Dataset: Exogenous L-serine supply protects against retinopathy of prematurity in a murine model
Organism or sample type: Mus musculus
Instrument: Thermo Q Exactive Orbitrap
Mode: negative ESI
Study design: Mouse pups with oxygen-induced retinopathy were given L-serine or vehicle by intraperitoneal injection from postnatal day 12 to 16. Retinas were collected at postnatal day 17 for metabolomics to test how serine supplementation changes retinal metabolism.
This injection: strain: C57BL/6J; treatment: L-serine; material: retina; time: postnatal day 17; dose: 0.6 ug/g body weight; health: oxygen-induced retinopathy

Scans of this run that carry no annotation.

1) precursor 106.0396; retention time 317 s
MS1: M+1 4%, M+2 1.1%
                m/z  relative abundance
---------------------------------------
            61.9151                   2
            64.0180                  21
            65.0132                  23
            69.9157                   3
           106.0397                 100

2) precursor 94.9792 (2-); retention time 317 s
                m/z  relative abundance
---------------------------------------
            76.9687                  91
            78.3840                   2
            94.9792                 100

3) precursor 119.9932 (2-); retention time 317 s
                m/z  relative abundance
---------------------------------------
            62.2234                   6
            62.5916                   8
            63.8323                   4
            63.9611                  12
            64.5414                   4
            64.8265                   4
            65.4026                   4
            76.9512                  28
            78.3531                   6
            78.3820                   7
            84.6911                   6
            88.4873                   5
           119.9934                 100
           134.0357                   4

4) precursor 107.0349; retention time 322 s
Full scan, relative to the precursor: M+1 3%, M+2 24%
                m/z  relative abundance
---------------------------------------
            65.0132                 100
            66.0084                  11
           107.0351                  75

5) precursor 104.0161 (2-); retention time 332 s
                m/z  relative abundance
---------------------------------------
            61.1208                   6
            61.9146                   8
            62.2241                   7
            63.8331                   7
            68.2555                   7
            69.9151                  11
            76.0211                  20
            78.3513                   7
            78.3837                   8
            78.4424                   7
            84.6917                   8
            87.7459                   6
            88.4900                   9
           104.0162                 100

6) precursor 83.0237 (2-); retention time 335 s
                m/z  relative abundance
---------------------------------------
            57.1079                   4
            57.1176                   4
            59.8108                   5
            62.2229                   7
            63.8342                   4
            64.5396                   4
            69.9167                   6
            73.6660                   5
            78.3837                   8
            83.0237                 100
            84.6927                   6
            88.4874                   5

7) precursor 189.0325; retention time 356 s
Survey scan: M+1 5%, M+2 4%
                m/z  relative abundance
---------------------------------------
            59.0711                   4
            69.9156                   6
            70.0286                   9
            74.0235                  53
            96.0313                  10
            99.0548                  16
           101.9101                   4
           111.0551                  19
           143.0447                  74
           147.0666                   5
           155.0448                 100
           189.0333                  19

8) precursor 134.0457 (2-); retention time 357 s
                m/z  relative abundance
---------------------------------------
            52.5032                   3
            61.5153                   3
            61.6480                   4
            62.2263                   5
            65.0132                   4
            69.9159                   4
            78.3817                   5
            78.3861                   4
            84.2424                   4
            84.6931                   5
            88.4889                   3
            92.0241                  11
           107.0347                  28
           134.0459                 100

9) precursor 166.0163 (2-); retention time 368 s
                m/z  relative abundance
---------------------------------------
            61.9153                   1
            69.9136                   1
            78.3834                   1
            79.9560                  41
            80.9638                   4
            84.6922                   1
            88.4863                   1
           100.0390                   1
           102.0549                   2
           106.9794                  10
           115.5743                   1
           124.0056                   3
           134.0356                   1
           166.0165                 100

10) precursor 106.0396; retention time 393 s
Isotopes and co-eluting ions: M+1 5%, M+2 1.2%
                m/z  relative abundance
---------------------------------------
            60.9894                   1
            64.0179                  20
            65.0132                  22
            69.9137                   1
            85.9680                   2
           106.0396                 100

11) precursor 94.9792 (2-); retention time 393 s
                m/z  relative abundance
---------------------------------------
            76.9687                  78
            78.3841                   2
            79.9562                   3
            88.4880                   2
            94.9792                 100

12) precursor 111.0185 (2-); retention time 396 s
                m/z  relative abundance
---------------------------------------
            60.0829                   7
            61.5158                   9
            62.2258                  11
            62.7493                  10
            64.2565                   9
            69.9153                  13
            78.3827                  15
            84.6962                  10
            87.2993                  11
            88.4873                  10
            91.7175                   7
            99.0634                   9
           100.6794                   7
           111.0186                 100

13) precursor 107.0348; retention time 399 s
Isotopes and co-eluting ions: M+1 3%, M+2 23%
                m/z  relative abundance
---------------------------------------
            65.0132                 100
            66.0084                  13
           107.0350                  68

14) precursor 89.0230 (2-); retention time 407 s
                m/z  relative abundance
---------------------------------------
            54.0579                   2
            61.6498                   2
            61.9145                   2
            62.1073                   2
            62.7265                   2
            63.7629                   2
            64.8252                   2
            71.0124                   7
            78.3851                   2
            84.6989                   3
            87.0075                   2
            87.0751                   3
            89.0231                 100
           105.7079                   2

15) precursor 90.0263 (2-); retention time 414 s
                m/z  relative abundance
---------------------------------------
            55.8485                   9
            60.4668                   9
            60.4697                  14
            60.5975                  10
            62.2270                  10
            63.5541                  10
            66.8811                   9
            69.9162                  14
            78.3848                  17
            79.5590                   9
            84.6952                  10
            88.4910                  11
            90.0264                 100
           100.6784                  13

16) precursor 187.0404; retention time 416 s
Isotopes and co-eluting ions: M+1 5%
                m/z  relative abundance
---------------------------------------
            60.9891                   1
            71.0123                   2
            77.0858                   1
           115.0194                  37
           121.0513                   1
           134.0418                   2
           187.0407                 100

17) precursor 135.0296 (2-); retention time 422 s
                m/z  relative abundance
---------------------------------------
            64.9677                   2
            65.0132                  15
            66.0083                   6
            68.7201                   2
            69.9164                   3
            78.3808                   4
            78.3853                   3
            87.7499                   3
            88.4863                   4
            92.0241                 100
            92.2035                   3
           115.5788                   2
           133.0136                   3
           135.0298                  81

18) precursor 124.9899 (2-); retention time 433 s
                m/z  relative abundance
---------------------------------------
            60.9883                   3
            65.8413                   3
            78.3851                   5
            79.9561                  96
            83.8205                   3
            84.6960                   3
            87.2984                   3
            88.4317                   3
            88.4874                   3
            94.9795                  49
           100.6827                   5
           106.9791                  13
           124.9900                 100
           134.0459                   3

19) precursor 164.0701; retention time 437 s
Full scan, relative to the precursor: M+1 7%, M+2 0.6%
                m/z  relative abundance
---------------------------------------
            69.9169                   3
            72.0078                  34
           134.0422                   2
           147.0437                 100
           164.0703                  83

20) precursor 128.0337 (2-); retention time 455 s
                m/z  relative abundance
---------------------------------------
            60.9874                   4
            61.2508                   5
            63.2763                   4
            65.5480                   5
            69.9161                   6
            78.3812                   4
            84.6959                   5
            87.0722                   4
           100.6769                   4
           110.0091                   4
           115.5774                   4
           118.8708                   4
           128.0339                 100
           132.0083                   4

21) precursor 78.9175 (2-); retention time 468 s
                m/z  relative abundance
---------------------------------------
            62.3188                   1
            62.7268                   1
            62.7503                   1
            63.6928                   1
            64.1144                   1
            78.9175                 100
            83.3999                   1
            88.4880                   1
            95.1932                   1
            96.9758                   1

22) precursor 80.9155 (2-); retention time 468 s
                m/z  relative abundance
---------------------------------------
            60.7265                   1
            61.5161                   1
            62.2261                   1
            65.0130                   1
            69.9158                   1
            78.3828                   1
            80.9155                 100
            83.4122                   1
            84.6998                   1
            88.4859                   1
            89.3550                   1
            89.5856                   1
            92.2048                   1
            94.6835                   1

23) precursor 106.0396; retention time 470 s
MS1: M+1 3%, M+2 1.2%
                m/z  relative abundance
---------------------------------------
            54.9358                   3
            64.0179                  18
            65.0132                  24
            69.9182                   4
            72.9269                   3
            84.0318                   4
           106.0397                 100

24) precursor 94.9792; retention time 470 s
                m/z  relative abundance
---------------------------------------
            76.9688                  79
            94.9793                 100

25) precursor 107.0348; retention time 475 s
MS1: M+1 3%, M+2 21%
                m/z  relative abundance
---------------------------------------
            60.9893                   6
            65.0132                 100
            66.0085                   9
            69.9174                   7
           107.0350                  73

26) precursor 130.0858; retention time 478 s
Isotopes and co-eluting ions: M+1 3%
                m/z  relative abundance
---------------------------------------
            59.9561                   5
            74.9204                   4
           130.0860                 100

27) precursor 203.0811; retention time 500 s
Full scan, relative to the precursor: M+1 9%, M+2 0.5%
                m/z  relative abundance
---------------------------------------
            69.9160                   2
            72.0078                  17
            74.0234                  20
           116.0492                  80
           130.0650                   2
           134.0414                   2
           142.0648                  23
           159.0915                  22
           161.0466                   2
           186.0552                   5
           203.0814                 100

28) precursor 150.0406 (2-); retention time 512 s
                m/z  relative abundance
---------------------------------------
            63.8329                   2
            66.0085                  24
            69.9180                   2
            78.0084                   3
            78.3837                   4
            84.6960                   3
            86.4072                   3
            88.4861                   3
           100.6811                   2
           107.0347                   7
           108.0189                   5
           126.0297                  21
           133.0142                 100
           150.0408                  69

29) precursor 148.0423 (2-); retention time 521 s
                m/z  relative abundance
---------------------------------------
            61.1198                  57
            62.2280                  64
            62.3189                  54
            66.1057                  56
            73.4300                  56
            78.3537                  73
            78.3833                 100
            84.7007                  57
            85.7514                  59
            88.4873                  74
           100.6781                  65
           115.5806                  59

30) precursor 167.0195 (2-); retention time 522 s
                m/z  relative abundance
---------------------------------------
            60.9215                   2
            62.1067                   2
            62.2275                   2
            69.0079                   2
            69.9175                   2
            78.3847                   4
            84.6972                   3
            88.4887                   2
            96.0187                   7
           115.5278                   2
           124.0140                  37
           142.0245                   3
           148.9726                   2
           167.0197                 100

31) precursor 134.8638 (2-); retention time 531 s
                m/z  relative abundance
---------------------------------------
            59.0125                   9
            60.8573                   2
            62.2288                   3
            62.3878                   2
            63.5546                   2
            69.9146                   2
            71.0126                   4
            72.9917                  13
            75.0074                 100
            78.3852                   4
            89.0234                   3
           115.5768                   3
           117.0180                   4
           134.8640                  78

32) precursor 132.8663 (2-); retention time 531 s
                m/z  relative abundance
---------------------------------------
            61.2526                   3
            61.3835                   4
            62.2300                   5
            63.0017                   4
            64.1134                   3
            64.3970                   4
            69.9175                   4
            77.2723                   3
            78.3845                   4
            84.7011                   7
            88.4887                   4
            88.8913                   4
           115.5757                   4
           132.8665                 100

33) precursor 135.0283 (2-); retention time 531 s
                m/z  relative abundance
---------------------------------------
            59.0125                   7
            60.7279                   5
            62.2292                   5
            62.7504                   4
            64.5409                   4
            67.0313                   4
            69.9162                   6
            72.9919                  12
            75.0074                 100
            78.3845                   7
            84.7008                   8
            88.4895                   4
           117.0179                   6
           135.0285                  35

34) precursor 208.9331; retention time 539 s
                m/z  relative abundance
---------------------------------------
            53.0646                  61
            69.0332                  65
            69.0371                  64
            69.9177                  90
            72.9915                  74
           134.0450                 100
           142.9970                  91

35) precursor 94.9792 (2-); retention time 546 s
                m/z  relative abundance
---------------------------------------
            61.5167                   2
            62.2287                   2
            62.7270                   2
            64.2559                   2
            64.5405                   2
            76.9687                  82
            78.3859                   2
            84.7007                   2
            94.9793                 100
           100.6773                   2

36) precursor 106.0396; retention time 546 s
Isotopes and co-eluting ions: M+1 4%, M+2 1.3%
                m/z  relative abundance
---------------------------------------
            64.0180                  19
            65.0132                  22
            84.8853                   7
           106.0397                 100

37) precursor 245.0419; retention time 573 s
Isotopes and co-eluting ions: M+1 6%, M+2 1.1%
                m/z  relative abundance
---------------------------------------
            78.9577                  72
            96.9685                   4
           152.9945                  48
           171.0051                  18
           245.0423                 100

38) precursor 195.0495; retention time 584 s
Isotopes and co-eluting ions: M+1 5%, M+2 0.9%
                m/z  relative abundance
---------------------------------------
            57.0332                   2
            59.0126                  11
            69.9189                   2
            71.0126                   5
            72.9918                   4
            75.0075                  53
            85.0281                   3
            87.0072                   3
            89.0231                   6
            99.0075                   2
           129.0183                  11
           159.0290                   3
           177.0393                  21
           195.0500                 100

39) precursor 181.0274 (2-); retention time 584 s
                m/z  relative abundance
---------------------------------------
            62.2309                   2
            62.4539                   2
            76.7801                   2
            78.3848                   2
            79.9561                  33
            80.9637                   6
            84.7002                   2
            88.4919                   3
           106.9796                   7
           121.6470                   2
           124.0060                   2
           134.0488                   2
           157.3140                   2
           181.0277                 100

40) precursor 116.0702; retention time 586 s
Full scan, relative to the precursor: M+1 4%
                m/z  relative abundance
---------------------------------------
            62.1840                  10
            62.2277                  11
            62.3202                   9
            63.8330                  12
            65.6939                  10
            75.0802                  12
            78.3821                  10
            78.3866                  13
            84.6985                  13
            88.4865                  19
           100.6783                  10
           111.6420                  10
           111.9042                  11
           116.0704                 100

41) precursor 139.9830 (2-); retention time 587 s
                m/z  relative abundance
---------------------------------------
            69.9146                   2
            76.0211                   5
            78.3853                   2
            84.7010                   2
            95.9332                 100
            96.9407                   3
           139.9831                  59

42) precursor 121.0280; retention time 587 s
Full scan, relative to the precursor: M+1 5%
                m/z  relative abundance
---------------------------------------
            60.9887                  49
            61.9153                  80
            69.9174                  52
            85.9705                  44
            89.1197                  44
           121.0287                 100

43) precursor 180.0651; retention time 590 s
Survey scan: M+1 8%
                m/z  relative abundance
---------------------------------------
            63.0011                   1
            72.0078                  19
            74.0232                   3
            93.0333                  14
           106.0411                   1
           119.0489                  26
           134.0426                   1
           136.0757                   1
           138.0296                   1
           163.0387                  54
           180.0654                 100

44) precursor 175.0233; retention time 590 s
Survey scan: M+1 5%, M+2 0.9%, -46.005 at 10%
                m/z  relative abundance
---------------------------------------
            57.0325                   3
            59.0127                  13
            64.9685                   3
            69.9163                   3
            71.0125                  37
            72.9920                   4
            87.0074                  51
           115.0023                 100
           134.0404                   3
           169.0380                   3
           175.0234                  41

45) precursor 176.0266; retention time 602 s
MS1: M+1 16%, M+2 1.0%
                m/z  relative abundance
---------------------------------------
            59.0125                  13
            60.0159                   7
            69.9154                   5
            71.0125                  23
            72.0158                  26
            72.9917                   4
            87.0074                  36
            88.0107                  42
           107.9422                   3
           115.0023                  49
           116.0057                 100
           134.0372                   4
           140.1458                   3
           176.0270                  66

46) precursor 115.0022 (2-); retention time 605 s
                m/z  relative abundance
---------------------------------------
            59.0126                  13
            61.5149                  11
            62.2280                  10
            63.5546                   8
            78.3521                   8
            78.3816                   9
            81.8371                   6
            82.5720                   6
            84.6986                   9
            87.0074                 100
            87.2967                   9
            88.4859                   9
           100.6769                  10
           112.0748                   7

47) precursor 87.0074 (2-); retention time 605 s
                m/z  relative abundance
---------------------------------------
            59.0023                  16
            60.4704                  18
            60.5978                  19
            61.2508                  26
            62.2258                  14
            62.2293                  21
            65.4023                  14
            65.5468                  16
            69.9181                  27
            72.9918                  16
            78.3528                  14
            78.3848                  30
            84.6995                  35
            87.0074                 100

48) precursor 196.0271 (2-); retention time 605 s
                m/z  relative abundance
---------------------------------------
            78.3837                   2
            79.9560                 100
            80.9639                   4
            84.6993                   2
            88.4908                   2
            95.9643                   2
           100.6797                   2
           106.9793                   5
           108.9950                  16
           124.0060                  94
           134.0404                   2
           152.0373                  22
           196.0273                  92
           211.6342                  13

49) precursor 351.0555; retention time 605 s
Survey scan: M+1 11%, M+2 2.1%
                m/z  relative abundance
---------------------------------------
            59.0703                  54
            63.9723                  66
            69.9151                  94
            69.9915                  96
           134.0384                 100
           187.2184                  68

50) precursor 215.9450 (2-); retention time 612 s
                m/z  relative abundance
---------------------------------------
            57.9744                  29
            78.3846                   2
            79.9561                   4
            80.9638                  44
           133.9904                 100
           165.9624                  34
           215.9454                  19

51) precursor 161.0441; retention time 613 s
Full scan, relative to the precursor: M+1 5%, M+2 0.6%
                m/z  relative abundance
---------------------------------------
            57.0333                 100
            59.0125                  25
            61.9160                   6
            69.9166                   9
            76.0965                   5
            89.1175                   7
            99.0436                  90
           101.0230                  36
           161.0445                  38

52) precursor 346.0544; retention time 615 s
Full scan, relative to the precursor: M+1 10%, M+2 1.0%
                m/z  relative abundance
---------------------------------------
            78.9577                 100
            96.9683                  22
           107.0349                   2
           134.0463                   9
           150.9790                   3
           210.9996                   4
           346.0547                  83

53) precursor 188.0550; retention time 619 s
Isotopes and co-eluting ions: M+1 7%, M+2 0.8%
                m/z  relative abundance
---------------------------------------
            54.0517                   3
            58.0286                   8
            59.0125                  45
            61.9169                   3
            69.9174                   3
           100.0391                   4
           100.0754                  20
           102.0547                  80
           126.0548                   7
           128.0339                 100
           144.0652                  46
           146.0448                  12
           170.0446                  33
           188.0552                  58

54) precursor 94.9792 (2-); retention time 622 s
                m/z  relative abundance
---------------------------------------
            59.3222                   2
            61.9156                   2
            63.4141                   2
            64.1135                   2
            76.9687                  80
            84.7005                   2
            94.9793                 100

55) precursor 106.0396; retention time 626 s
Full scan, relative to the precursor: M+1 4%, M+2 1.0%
                m/z  relative abundance
---------------------------------------
            60.9893                  13
            61.9155                  10
            63.0010                  12
            64.0179                  15
            65.0131                  16
            69.9160                   9
            87.0757                   9
           106.0397                 100

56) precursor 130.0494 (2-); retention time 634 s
                m/z  relative abundance
---------------------------------------
            58.0285                  83
            60.7286                  10
            62.3178                  10
            62.5902                  13
            63.8322                   9
            69.9151                   9
            69.9192                   9
            78.3846                  16
            87.5250                  11
            88.0391                 100
            89.1198                   9
            89.8182                   9
           100.6812                  12
           134.0421                  13

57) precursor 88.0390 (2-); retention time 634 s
                m/z  relative abundance
---------------------------------------
            52.9797                  16
            58.0865                  18
            60.9877                  18
            61.3830                  18
            62.2301                  20
            63.4155                  24
            64.3258                  16
            67.0320                  18
            69.9183                  32
            78.3852                  36
            84.0307                  18
            84.7028                  20
            88.0392                 100
           100.6799                  23

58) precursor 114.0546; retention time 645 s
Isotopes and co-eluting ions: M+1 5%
                m/z  relative abundance
---------------------------------------
            69.8914                   4
            69.9181                   9
            71.0126                  12
           114.0546                 100

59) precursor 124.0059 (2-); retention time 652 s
                m/z  relative abundance
---------------------------------------
            59.4489                   4
            61.7820                   3
            62.2318                   3
            62.7283                   5
            69.9171                   6
            78.3818                   4
            78.3862                   4
            79.9560                 100
            84.7025                   5
            88.4884                   6
           100.6829                   4
           115.5748                   4
           124.0059                  63
           134.0432                   5

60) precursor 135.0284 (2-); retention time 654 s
                m/z  relative abundance
---------------------------------------
            51.6235                  10
            53.4029                  10
            59.1965                   9
            59.8271                   8
            62.1831                   9
            62.3194                   8
            65.2581                   8
            72.9917                  15
            75.0074                 100
            78.3853                  16
            84.7021                  12
            88.4882                  18
           100.6781                  10
           135.0284                  33

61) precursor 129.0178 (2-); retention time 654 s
                m/z  relative abundance
---------------------------------------
            61.2527                  53
            62.0858                  47
            62.1829                  46
            62.3178                  63
            62.8639                  44
            63.1729                  44
            78.3781                  47
            78.3829                 100
            81.1445                  58
            84.7026                  67
            85.0281                 100
            88.4830                  43
            88.4884                  55
           134.0353                  51

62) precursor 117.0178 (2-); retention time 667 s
                m/z  relative abundance
---------------------------------------
            54.3801                   4
            62.2303                   4
            62.7279                   5
            63.4140                   5
            69.9175                   5
            73.0282                 100
            78.3523                   4
            78.3835                   6
            83.8200                   4
            84.7019                   5
            88.4911                   4
            89.5839                   4
            99.0073                   9
           117.0182                  15

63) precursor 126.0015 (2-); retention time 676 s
                m/z  relative abundance
---------------------------------------
            81.9518                 100
            81.9599                  13
           108.9750                   2
           126.0016                  69

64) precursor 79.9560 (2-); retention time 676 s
                m/z  relative abundance
---------------------------------------
            61.5159                   1
            61.7819                   1
            62.2300                   1
            62.5912                   1
            65.1142                   1
            69.8888                   1
            69.8932                   1
            69.9159                   2
            71.6265                   1
            79.9560                 100
            84.7042                   1
            87.5259                   1
            88.4879                   2
            94.6850                   1

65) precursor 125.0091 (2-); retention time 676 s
                m/z  relative abundance
---------------------------------------
            60.9877                   2
            64.9692                   3
            78.3859                   2
            79.9561                 100
            80.9554                  33
           125.0100                  60

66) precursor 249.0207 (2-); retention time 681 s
                m/z  relative abundance
---------------------------------------
            79.9560                  33
           124.0060                 100
           210.3219                   9

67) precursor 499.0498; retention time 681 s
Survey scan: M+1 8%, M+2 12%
                m/z  relative abundance
---------------------------------------
            69.9166                   3
            79.9561                  28
           124.0060                 100
           187.2091                   2
           249.0212                  66
           374.0343                   8
           489.8983                   2

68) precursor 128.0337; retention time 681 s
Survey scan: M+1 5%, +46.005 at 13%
                m/z  relative abundance
---------------------------------------
            60.0824                   5
            69.9183                  10
            76.0387                   6
            80.9046                   5
            89.1184                   6
           128.0339                 100

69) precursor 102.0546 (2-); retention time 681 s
                m/z  relative abundance
---------------------------------------
            60.5969                  12
            60.7283                  10
            62.1826                  13
            62.1858                  10
            62.2313                  12
            64.6820                  10
            68.4103                  11
            69.9171                  13
            69.9679                   9
            78.3833                  16
            84.7037                  14
            90.5218                  10
            91.7169                  11
           102.0547                 100

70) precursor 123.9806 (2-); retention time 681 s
                m/z  relative abundance
---------------------------------------
            79.9560                 100

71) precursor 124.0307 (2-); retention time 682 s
                m/z  relative abundance
---------------------------------------
            79.9561                 100

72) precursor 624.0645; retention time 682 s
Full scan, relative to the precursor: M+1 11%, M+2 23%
                m/z  relative abundance
---------------------------------------
            51.9232                   3
            52.8931                   4
            69.9157                   5
            74.1035                   4
            79.9561                  24
           124.0059                 100
           140.9238                   4
           249.0216                  51
           374.0342                  26
           381.3195                   4
           443.2253                   4
           462.2899                   5
           499.0500                  26
           574.9177                   6

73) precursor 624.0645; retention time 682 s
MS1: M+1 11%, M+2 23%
                m/z  relative abundance
---------------------------------------
            79.9562                  23
           124.0060                 100
           134.0494                   5
           140.1518                   4
           149.9108                   4
           187.2292                   4
           249.0210                  52
           353.9594                   4
           374.0359                  28
           392.0153                   4
           489.8326                   4
           499.0501                  34

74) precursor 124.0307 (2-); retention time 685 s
                m/z  relative abundance
---------------------------------------
            79.9560                 100

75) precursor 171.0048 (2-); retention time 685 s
                m/z  relative abundance
---------------------------------------
            78.9577                 100
            96.9682                   4
           171.0052                  15

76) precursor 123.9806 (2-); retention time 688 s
                m/z  relative abundance
---------------------------------------
            79.9561                 100

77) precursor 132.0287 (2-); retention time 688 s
                m/z  relative abundance
---------------------------------------
            61.7811                   3
            63.2756                   4
            69.9179                   3
            71.0126                  16
            78.3837                   4
            84.7010                   3
            88.0391                 100
            88.4909                   4
           100.6799                   3
           114.0185                   5
           115.0024                  24
           115.5801                   3
           132.0289                  27
           134.0410                   3

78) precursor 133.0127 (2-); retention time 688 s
                m/z  relative abundance
---------------------------------------
            62.2306                   6
            62.5900                   9
            69.9166                   9
            71.0125                  80
            72.9921                  25
            72.9959                   6
            78.3856                  14
            84.7042                  10
            89.0230                   9
            89.0422                   8
           113.2139                   6
           115.0024                 100
           115.5788                   6
           133.0127                  29

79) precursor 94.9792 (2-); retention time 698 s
                m/z  relative abundance
---------------------------------------
            61.6474                   3
            62.7277                   2
            69.9152                   3
            76.9687                  82
            77.8336                   2
            78.3530                   2
            78.3832                   3
            84.4555                   2
            84.7027                   2
            88.4887                   3
            94.9793                 100

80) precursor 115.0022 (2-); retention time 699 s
                m/z  relative abundance
---------------------------------------
            60.7264                  24
            62.2306                  24
            62.2338                  26
            62.3177                  25
            62.5896                  38
            64.1135                  27
            69.8298                  27
            69.9178                  37
            71.0128                 100
            71.2971                  25
            78.3830                  42
            84.7057                  37
            88.4895                  35
           134.0448                  29

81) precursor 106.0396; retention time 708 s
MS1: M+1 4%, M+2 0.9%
                m/z  relative abundance
---------------------------------------
            62.2320                  39
            62.2519                  22
            62.3173                  27
            62.7508                  29
            65.4035                  24
            67.6382                  26
            68.4095                  23
            69.9166                  48
            74.7233                  23
            78.3842                  43
            84.6678                  25
            84.7078                  21
            88.4886                  32
           106.0394                 100

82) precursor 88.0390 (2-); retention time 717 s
                m/z  relative abundance
---------------------------------------
            60.9884                   3
            61.9148                   3
            62.1859                   4
            62.2308                   6
            62.3190                   4
            62.5900                   5
            62.7265                   4
            69.8899                   4
            69.9173                   4
            78.3820                   4
            84.7043                   5
            88.0391                 100
            90.5247                   3
            97.4232                   3

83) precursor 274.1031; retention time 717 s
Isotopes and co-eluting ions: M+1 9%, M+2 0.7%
                m/z  relative abundance
---------------------------------------
            63.0009                   5
            69.9166                   5
            84.0443                   6
           127.0502                  15
           128.0339                  95
           134.0413                   6
           145.0605                 100
           194.0919                   9
           212.1024                   6
           212.8578                  26
           238.0823                  24
           256.0923                  39
           264.0627                   4
           274.1043                  32

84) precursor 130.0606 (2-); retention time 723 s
                m/z  relative abundance
---------------------------------------
            50.9095                  11
            60.4682                  12
            60.8593                  11
            62.2318                  20
            63.4138                  18
            69.9178                  14
            78.3844                  21
            81.2496                  14
            84.7028                  14
            88.0388                 100
            88.4865                  16
            88.4924                  15
           103.0532                  11
           115.5752                  11

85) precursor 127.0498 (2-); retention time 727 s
                m/z  relative abundance
---------------------------------------
            61.5167                  12
            62.2320                  15
            62.7505                  11
            63.4157                  16
            63.9722                  12
            78.3857                  16
            82.0284                  20
            84.0442                  17
            84.7045                  18
            88.4892                  12
           100.6792                  15
           109.0395                  13
           127.0499                 100
           134.0439                  11

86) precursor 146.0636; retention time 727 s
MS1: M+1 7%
                m/z  relative abundance
---------------------------------------
            53.9432                  50
            69.9185                  74
           102.0548                  96
           116.1126                  46
           128.0539                  80
           129.0376                  81
           146.0642                 100

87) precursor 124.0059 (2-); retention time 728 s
                m/z  relative abundance
---------------------------------------
            79.9561                 100
           124.0060                  63

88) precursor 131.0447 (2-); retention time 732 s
                m/z  relative abundance
---------------------------------------
            60.7274                  49
            61.5144                  66
            61.9168                  47
            62.2324                  64
            62.5910                  55
            67.1817                  70
            69.9173                  57
            70.0285                  59
            78.3842                  81
            84.7031                  64
            88.4877                  71
           113.0337                  69
           114.0182                 100
           134.0438                  64

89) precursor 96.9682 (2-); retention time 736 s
                m/z  relative abundance
---------------------------------------
            78.9577                 100
            96.9682                  10

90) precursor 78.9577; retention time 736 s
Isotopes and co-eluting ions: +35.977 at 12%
                m/z  relative abundance
---------------------------------------
            62.9627                   1
            78.9577                 100

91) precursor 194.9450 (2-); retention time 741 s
                m/z  relative abundance
---------------------------------------
            62.2326                   3
            78.3842                   2
            78.9578                  69
            84.7051                   2
            88.4872                   2
            91.7181                   2
            96.9683                 100
           114.9347                   8
           158.9238                   2
           176.9346                  12
